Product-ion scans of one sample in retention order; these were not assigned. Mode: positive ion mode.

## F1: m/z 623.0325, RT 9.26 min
Mass	I
289.928	0.070
329.947	0.065
331.943	0.124
351.949	0.083
353.945	0.052
373.957	0.068
393.961	0.228
395.962	0.058
413.971	0.172
415.966	0.172
455.984	0.218
457.976	0.087
475.989	0.249
477.983	0.323
540.004	1.000
541.004	0.101
558.015	0.368
623.032	0.951

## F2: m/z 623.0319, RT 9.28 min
Mass	I
269.923	0.043
289.928	0.051
331.941	0.095
351.949	0.065
393.963	0.228
395.957	0.047
413.969	0.151
415.965	0.120
455.981	0.176
457.975	0.070
475.988	0.196
477.984	0.313
478.983	0.046
540.004	0.851
541.008	0.111
558.016	0.302
559.018	0.051
623.031	1.000

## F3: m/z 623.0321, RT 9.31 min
Mass	I
269.921	0.055
274.918	0.044
287.932	0.051
289.931	0.074
309.941	0.043
331.941	0.094
351.951	0.085
393.962	0.200
413.971	0.155
415.964	0.123
455.981	0.175
475.988	0.232
477.984	0.348
540.004	0.954
541.006	0.104
558.015	0.298
559.018	0.045
623.032	1.000

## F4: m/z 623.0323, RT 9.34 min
Mass	I
125.963	0.043
289.930	0.080
329.949	0.048
331.945	0.096
333.939	0.043
351.952	0.072
393.963	0.177
413.970	0.148
415.966	0.126
455.981	0.146
457.979	0.050
475.990	0.194
477.985	0.366
478.974	0.045
540.004	0.840
541.006	0.104
558.013	0.270
623.033	1.000

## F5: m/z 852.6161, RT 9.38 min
Mass	I
85.066	0.118
145.077	0.068
242.829	0.075
284.799	0.124
327.314	0.091
339.186	0.070
342.769	0.080
346.778	0.074
425.302	0.068
428.306	0.081
667.601	1.000
668.606	0.587
669.612	0.118
687.486	0.065
717.527	0.076
849.615	0.071
850.582	0.067
850.726	0.084

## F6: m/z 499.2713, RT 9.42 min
Mass	I
90.944	0.042
158.936	0.041
162.879	0.042
184.868	0.173
191.008	0.039
284.803	0.083
346.779	0.035
499.271	1.000

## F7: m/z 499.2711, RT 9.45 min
Mass	I
158.938	0.088
162.881	0.070
163.881	0.051
184.866	0.353
185.874	0.033
218.059	0.035
226.857	0.033
284.799	0.114
320.104	0.040
442.220	0.034
499.272	1.000

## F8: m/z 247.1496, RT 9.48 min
Mass	I
107.030	0.083
124.057	1.000
125.061	0.112
135.942	0.056
148.061	0.257
165.088	0.113
184.869	0.060

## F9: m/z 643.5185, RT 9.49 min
Mass	I
133.074	0.084
184.866	0.206
200.932	0.082
262.237	0.727
263.240	0.149
264.257	0.229
280.248	0.397
284.798	0.083
339.180	0.136
500.478	1.000
501.479	0.493
502.494	0.409
518.490	0.887
519.492	0.311
520.502	0.279
640.442	0.158
640.950	0.126
641.453	0.091

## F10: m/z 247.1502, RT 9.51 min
Mass	I
107.029	0.131
124.058	1.000
125.062	0.052
135.942	0.044
148.061	0.096
165.087	0.107

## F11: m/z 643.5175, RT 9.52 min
Mass	I
126.000	0.080
184.867	0.237
185.867	0.083
262.237	0.750
263.236	0.075
264.250	0.100
280.249	0.348
281.256	0.093
285.801	0.095
339.179	0.104
500.479	1.000
501.488	0.207
502.494	0.201
503.502	0.113
518.491	0.810
519.496	0.459
520.507	0.279
640.438	0.093

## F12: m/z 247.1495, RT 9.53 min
Mass	I
88.041	0.042
107.027	0.081
124.058	1.000
148.060	0.254
165.090	0.113
173.066	0.041
189.090	0.053
206.050	0.047

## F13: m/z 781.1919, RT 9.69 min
Mass	I
80.911	0.019
90.942	0.024
184.865	0.023
216.903	0.023
223.046	0.019
226.926	0.018
282.807	0.022
284.800	0.046
299.048	0.018
342.761	0.031
352.790	0.019
355.061	0.024
356.062	0.027
357.060	0.042
360.020	0.019
361.012	0.019
779.517	0.019
781.192	1.000

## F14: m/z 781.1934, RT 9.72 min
Mass	I
90.944	0.033
91.022	0.025
95.052	0.025
107.934	0.033
184.867	0.057
216.904	0.037
226.932	0.041
282.807	0.029
284.801	0.070
342.760	0.038
344.757	0.026
355.058	0.047
355.177	0.026
357.061	0.062
361.259	0.029
429.088	0.034
779.603	0.024
781.193	1.000

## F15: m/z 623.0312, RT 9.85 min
Mass	I
269.924	0.054
289.931	0.074
290.913	0.043
331.943	0.115
333.939	0.040
351.948	0.078
373.955	0.050
393.963	0.211
411.974	0.046
413.972	0.110
415.966	0.088
455.981	0.181
475.987	0.167
477.985	0.311
540.004	0.795
541.005	0.128
558.016	0.294
623.032	1.000

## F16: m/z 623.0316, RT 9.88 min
Mass	I
269.923	0.049
289.927	0.064
290.912	0.040
331.942	0.090
351.950	0.089
353.947	0.053
393.963	0.166
413.971	0.139
415.966	0.126
455.982	0.167
457.979	0.047
475.988	0.183
477.985	0.345
540.003	0.908
541.009	0.107
558.015	0.285
559.017	0.045
623.032	1.000

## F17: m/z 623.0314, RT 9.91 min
Mass	I
289.930	0.055
331.943	0.129
351.950	0.104
353.946	0.065
373.957	0.041
391.966	0.052
393.963	0.251
413.969	0.129
415.967	0.099
455.983	0.155
457.981	0.061
475.990	0.169
477.985	0.359
478.987	0.051
540.004	0.867
541.008	0.115
558.013	0.335
623.031	1.000

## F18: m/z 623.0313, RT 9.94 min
Mass	I
287.937	0.046
289.927	0.050
329.947	0.040
331.941	0.132
351.952	0.083
393.962	0.184
395.965	0.045
413.971	0.082
415.966	0.111
455.984	0.132
457.978	0.058
475.989	0.200
477.984	0.278
478.985	0.042
540.005	0.811
541.005	0.101
558.016	0.288
623.032	1.000

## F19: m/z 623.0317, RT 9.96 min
Mass	I
125.964	0.042
289.930	0.058
290.909	0.040
331.942	0.079
333.939	0.040
351.951	0.063
353.947	0.041
393.965	0.175
413.970	0.152
415.965	0.137
455.983	0.158
457.979	0.070
475.989	0.202
477.984	0.315
540.004	0.844
541.008	0.094
558.015	0.279
623.033	1.000

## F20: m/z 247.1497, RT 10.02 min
Mass	I
71.034	0.047
80.912	0.061
107.028	0.060
117.928	0.064
124.057	1.000
135.940	0.063
147.093	0.049
148.062	0.175
165.088	0.106
194.854	0.045

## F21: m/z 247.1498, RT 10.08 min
Mass	I
80.912	0.079
107.017	0.059
124.057	1.000
125.060	0.061
148.060	0.215
149.064	0.057
165.092	0.117

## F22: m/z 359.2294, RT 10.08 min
Mass	I
90.941	0.053
105.038	0.056
119.057	0.071
184.869	0.061
241.142	0.047
357.194	0.199
359.227	1.000

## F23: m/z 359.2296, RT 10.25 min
Mass	I
90.941	0.068
105.037	0.076
185.866	0.055
190.875	0.055
284.211	0.049
315.100	0.068
357.194	0.391
359.229	1.000

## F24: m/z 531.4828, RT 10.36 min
Mass	I
80.911	0.030
90.943	0.172
158.940	0.238
226.932	0.243
237.098	0.030
487.411	0.029
529.359	0.034
531.483	1.000

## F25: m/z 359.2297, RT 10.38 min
Mass	I
90.943	0.109
144.999	0.044
315.157	0.059
357.146	0.081
357.196	0.273
359.230	1.000

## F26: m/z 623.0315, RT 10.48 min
Mass	I
216.905	0.091
289.928	0.061
333.932	0.055
351.955	0.045
353.949	0.058
354.934	0.047
393.960	0.165
413.966	0.102
415.965	0.104
455.983	0.168
457.982	0.096
475.988	0.193
477.986	0.340
494.006	0.044
540.005	1.000
541.007	0.121
558.011	0.273
623.032	0.905

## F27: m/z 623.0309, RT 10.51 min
Mass	I
158.938	0.069
216.905	0.068
289.930	0.065
331.942	0.101
351.949	0.065
352.936	0.058
353.941	0.050
393.961	0.115
413.963	0.072
415.966	0.060
455.990	0.108
475.985	0.154
477.988	0.304
494.002	0.052
540.004	0.706
541.007	0.131
558.022	0.199
623.032	1.000

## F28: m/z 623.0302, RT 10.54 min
Mass	I
90.941	0.089
158.938	0.080
226.934	0.065
289.931	0.057
291.927	0.055
331.941	0.067
333.940	0.061
393.962	0.274
413.971	0.114
415.967	0.153
455.984	0.252
457.975	0.094
475.987	0.216
477.984	0.297
540.003	0.988
541.008	0.117
558.015	0.194
623.033	1.000

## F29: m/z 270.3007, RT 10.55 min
Mass	I
102.094	0.079
111.085	0.063
170.174	0.047
184.182	0.069
186.200	0.328
226.235	0.244
268.249	0.070
270.299	1.000

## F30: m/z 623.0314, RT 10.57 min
Mass	I
158.938	0.054
216.903	0.090
269.921	0.056
290.915	0.048
309.939	0.051
331.946	0.064
393.963	0.115
413.968	0.117
415.968	0.102
455.981	0.100
457.975	0.058
475.990	0.126
477.986	0.334
540.003	0.673
541.009	0.133
558.015	0.265
620.435	0.049
623.032	1.000

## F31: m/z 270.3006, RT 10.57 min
Mass	I
83.051	0.049
97.067	0.065
186.200	0.163
226.232	0.190
268.248	0.067
270.300	1.000

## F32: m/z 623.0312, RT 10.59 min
Mass	I
158.940	0.090
216.905	0.071
226.931	0.103
269.919	0.066
331.942	0.065
393.961	0.178
413.969	0.078
415.966	0.104
455.981	0.091
457.980	0.066
475.991	0.161
476.985	0.070
477.985	0.295
540.003	0.892
541.008	0.107
558.013	0.267
559.016	0.075
623.031	1.000

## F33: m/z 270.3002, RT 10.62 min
Mass	I
85.063	0.037
132.962	0.039
142.132	0.040
186.199	0.391
226.234	0.245
227.243	0.036
230.131	0.078
270.301	1.000

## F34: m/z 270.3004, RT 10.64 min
Mass	I
107.053	0.065
186.201	0.598
226.235	0.251
227.237	0.051
270.300	1.000

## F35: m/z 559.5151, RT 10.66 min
Mass	I
64.938	0.049
90.942	0.098
158.939	0.105
216.902	0.078
218.900	0.049
226.935	0.128
243.928	0.033
557.385	0.045
557.499	0.039
559.515	1.000

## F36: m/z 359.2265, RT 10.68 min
Mass	I
90.942	0.111
158.940	0.093
184.863	0.075
357.160	0.088
357.192	0.201
359.229	1.000

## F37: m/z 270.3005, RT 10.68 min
Mass	I
85.067	0.068
184.183	0.084
186.200	0.491
187.202	0.045
204.039	0.046
226.235	0.287
254.232	0.065
268.250	0.059
270.301	1.000

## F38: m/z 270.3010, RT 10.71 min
Mass	I
69.032	0.039
102.094	0.035
149.110	0.034
150.077	0.033
184.185	0.035
186.201	0.326
187.204	0.034
204.043	0.034
226.238	0.142
268.250	0.035
270.300	1.000

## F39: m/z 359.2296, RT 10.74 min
Mass	I
90.943	0.084
158.941	0.130
222.217	0.036
301.203	0.038
357.161	0.048
357.192	0.271
359.231	1.000

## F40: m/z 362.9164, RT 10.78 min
Mass	I
90.942	1.000
156.963	0.043
158.939	0.598
175.086	0.056
207.078	0.046
226.932	0.190
281.179	0.043
305.159	0.048
332.178	0.040
360.180	0.048
360.228	0.183
361.136	0.200
361.228	0.326

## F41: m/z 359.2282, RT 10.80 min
Mass	I
90.942	0.089
109.074	0.036
357.194	0.228
357.236	0.066
359.229	1.000

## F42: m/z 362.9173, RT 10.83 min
Mass	I
90.942	0.755
158.939	1.000
160.995	0.042
179.084	0.049
199.126	0.055
226.932	0.264
227.084	0.041
294.092	0.039
303.087	0.043
323.184	0.041
345.198	0.038
360.232	0.194
361.137	0.126
361.188	0.111
361.228	0.168

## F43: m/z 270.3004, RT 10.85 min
Mass	I
98.065	0.026
102.095	0.049
184.186	0.046
186.199	0.281
187.201	0.041
226.233	0.061
227.235	0.045
268.252	0.067
270.302	1.000

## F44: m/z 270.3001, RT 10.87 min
Mass	I
83.050	0.080
166.098	0.047
186.199	0.475
204.034	0.032
226.236	0.161
227.219	0.033
254.230	0.036
270.300	1.000

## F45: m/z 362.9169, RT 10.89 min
Mass	I
90.942	1.000
121.076	0.056
123.053	0.059
123.089	0.059
158.939	0.699
159.088	0.048
177.062	0.050
179.084	0.054
226.932	0.317
279.074	0.050
360.237	0.193
361.135	0.074
361.195	0.106
361.224	0.179

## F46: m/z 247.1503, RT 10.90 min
Mass	I
107.028	0.116
124.057	1.000
125.059	0.071
148.060	0.235
163.061	0.057
165.092	0.089

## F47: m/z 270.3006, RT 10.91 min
Mass	I
85.066	0.033
186.200	0.407
204.047	0.030
213.125	0.026
226.234	0.170
268.248	0.025
270.301	1.000

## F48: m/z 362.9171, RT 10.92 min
Mass	I
90.943	1.000
149.068	0.059
156.963	0.056
158.938	0.940
175.087	0.053
226.932	0.319
261.131	0.072
296.978	0.049
323.183	0.054
360.224	0.180
361.136	0.155
361.185	0.283
361.233	0.183

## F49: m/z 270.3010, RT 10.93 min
Mass	I
102.095	0.036
134.974	0.022
170.164	0.026
184.186	0.021
186.200	0.282
226.234	0.107
227.244	0.039
228.105	0.024
270.301	1.000

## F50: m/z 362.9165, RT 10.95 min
Mass	I
90.942	0.835
92.949	0.039
133.069	0.041
134.974	0.044
145.074	0.042
156.961	0.044
158.939	1.000
159.944	0.039
169.071	0.044
197.108	0.043
226.934	0.297
305.122	0.059
323.186	0.098
360.189	0.037
360.225	0.153
361.187	0.129
361.227	0.261

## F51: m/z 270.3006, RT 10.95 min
Mass	I
184.183	0.033
186.199	0.328
187.204	0.047
226.233	0.151
230.118	0.048
270.300	1.000

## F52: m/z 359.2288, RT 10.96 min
Mass	I
90.942	0.202
157.073	0.041
158.939	0.135
357.193	0.227
359.230	1.000

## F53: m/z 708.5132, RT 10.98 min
Mass	I
158.937	0.023
200.932	0.059
439.200	0.115
440.197	0.046
495.263	0.865
496.267	0.225
497.269	0.048
551.326	1.000
552.331	0.458
553.334	0.084
607.329	0.034
607.391	0.926
608.396	0.371
609.398	0.072
663.453	0.704
664.457	0.379
665.456	0.094
708.509	0.026

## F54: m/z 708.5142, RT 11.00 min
Mass	I
226.935	0.013
383.133	0.014
439.197	0.148
440.201	0.038
495.263	0.832
496.266	0.325
497.271	0.051
551.327	1.000
552.329	0.353
553.334	0.072
554.337	0.013
607.390	0.991
608.395	0.422
609.395	0.068
663.454	0.846
664.458	0.403
665.462	0.075
708.508	0.020

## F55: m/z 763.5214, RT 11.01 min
Mass	I
101.038	1.000
102.041	0.060
102.095	0.104
158.940	0.059
216.900	0.032
218.903	0.018
226.934	0.168
362.918	0.028
383.348	0.019
761.533	0.020

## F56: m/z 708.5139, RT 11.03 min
Mass	I
383.135	0.018
439.198	0.155
440.203	0.047
495.262	0.831
496.266	0.274
497.270	0.046
551.326	1.000
552.330	0.420
553.334	0.063
607.390	0.976
608.394	0.420
609.397	0.075
610.398	0.012
663.455	0.699
664.459	0.336
665.462	0.083
666.473	0.010
708.514	0.020

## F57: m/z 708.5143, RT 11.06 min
Mass	I
200.932	0.033
226.929	0.017
383.133	0.029
439.201	0.165
440.201	0.032
495.261	0.876
496.265	0.246
497.268	0.037
551.326	1.000
552.329	0.381
553.331	0.082
607.391	0.953
608.394	0.437
609.397	0.091
663.455	0.751
664.458	0.346
665.462	0.067
708.508	0.036

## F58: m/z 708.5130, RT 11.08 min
Mass	I
90.943	0.022
158.938	0.045
226.935	0.051
439.199	0.148
495.262	0.772
496.269	0.244
497.272	0.057
551.327	0.943
552.330	0.422
553.334	0.048
607.391	1.000
608.395	0.408
609.395	0.082
663.455	0.734
664.460	0.326
665.459	0.091
666.467	0.020
705.478	0.019

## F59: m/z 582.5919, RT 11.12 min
Mass	I
281.281	0.287
282.265	1.000
283.268	0.222
284.269	0.023
299.292	0.438
300.297	0.100
301.302	0.011
519.513	0.011
537.531	0.192
538.536	0.087
539.538	0.015

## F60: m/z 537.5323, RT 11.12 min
Mass	I
200.930	0.013
254.230	0.011
281.280	0.196
282.265	1.000
283.268	0.198
284.274	0.020
299.292	0.223
300.296	0.037
537.531	0.021

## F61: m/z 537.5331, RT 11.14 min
Mass	I
200.932	0.011
281.280	0.156
282.265	1.000
283.268	0.181
284.272	0.018
299.292	0.192
300.298	0.044
537.532	0.021

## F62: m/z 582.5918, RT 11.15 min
Mass	I
281.281	0.292
282.265	1.000
283.268	0.196
284.273	0.033
299.292	0.440
300.295	0.106
301.300	0.010
537.532	0.189
538.534	0.067
539.545	0.017
580.641	0.012

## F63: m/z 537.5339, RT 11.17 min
Mass	I
90.943	0.014
158.940	0.013
200.935	0.037
254.229	0.012
256.247	0.017
264.253	0.015
281.283	0.193
282.265	1.000
283.268	0.201
284.275	0.022
299.292	0.234
300.299	0.052
535.305	0.015
537.530	0.026

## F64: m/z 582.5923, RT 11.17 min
Mass	I
90.941	0.023
95.013	0.013
158.935	0.030
226.932	0.045
235.117	0.013
243.922	0.021
245.100	0.013
281.280	0.299
282.267	1.000
283.269	0.272
296.319	0.014
299.293	0.513
300.296	0.146
537.534	0.214
538.531	0.035

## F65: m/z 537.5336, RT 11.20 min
Mass	I
132.960	0.020
158.941	0.055
200.931	0.058
216.907	0.022
226.934	0.027
264.254	0.046
281.281	0.123
282.266	1.000
283.271	0.146
284.242	0.019
284.270	0.024
299.293	0.229
300.310	0.042
398.967	0.024
401.227	0.034
499.272	0.019
535.259	0.020
537.528	0.029

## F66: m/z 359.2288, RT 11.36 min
Mass	I
90.942	0.203
158.939	0.099
159.092	0.036
161.066	0.046
226.934	0.069
357.193	0.461
357.253	0.037
359.228	1.000

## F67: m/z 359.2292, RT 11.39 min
Mass	I
90.942	0.309
109.036	0.048
158.943	0.107
217.025	0.038
317.196	0.047
357.191	0.260
359.229	1.000

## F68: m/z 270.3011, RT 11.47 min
Mass	I
136.018	0.029
184.184	0.038
186.198	0.217
187.203	0.047
204.042	0.031
226.234	0.265
227.234	0.032
230.121	0.058
270.300	1.000

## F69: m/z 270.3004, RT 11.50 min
Mass	I
83.049	0.034
139.122	0.033
149.062	0.032
184.187	0.036
186.198	0.339
204.039	0.033
226.235	0.174
227.239	0.032
254.237	0.028
268.248	0.057
270.301	1.000

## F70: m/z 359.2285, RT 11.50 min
Mass	I
90.942	0.220
158.937	0.077
217.057	0.038
226.934	0.142
357.190	0.226
359.228	1.000

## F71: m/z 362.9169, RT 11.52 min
Mass	I
90.942	1.000
156.961	0.037
158.939	0.366
159.941	0.032
160.994	0.048
162.024	0.034
226.933	0.191
293.067	0.034
360.233	0.080
360.358	0.036
361.148	0.043
361.191	0.048
361.230	0.066

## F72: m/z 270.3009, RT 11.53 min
Mass	I
184.185	0.033
186.199	0.263
187.202	0.032
203.041	0.031
226.235	0.086
227.238	0.022
254.229	0.038
270.300	1.000

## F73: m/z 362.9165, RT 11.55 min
Mass	I
90.942	0.851
109.032	0.053
158.940	1.000
160.104	0.037
160.994	0.081
226.934	0.415
295.102	0.040
360.233	0.115
361.142	0.113
361.191	0.089
361.219	0.133
361.259	0.078

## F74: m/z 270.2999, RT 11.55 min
Mass	I
102.094	0.035
114.098	0.028
158.165	0.023
184.181	0.035
186.198	0.248
187.205	0.044
204.043	0.025
226.234	0.144
227.237	0.028
230.122	0.054
268.248	0.030
270.300	1.000

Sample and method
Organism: Sarcophyton glaucum
MS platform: maXis
Preparation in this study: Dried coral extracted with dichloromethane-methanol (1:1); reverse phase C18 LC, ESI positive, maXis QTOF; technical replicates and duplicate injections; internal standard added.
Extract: dichloromethane-methanol (1:1)
Material: soft coral crude extract
Setting: KB Channel
Latitude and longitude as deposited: 7.31 N, 134.52 E
Method: C18 reverse phase, ESI positive, maXis
Strain: S. glaucum clade D
Title: Sarcophyton coral samples from Palau
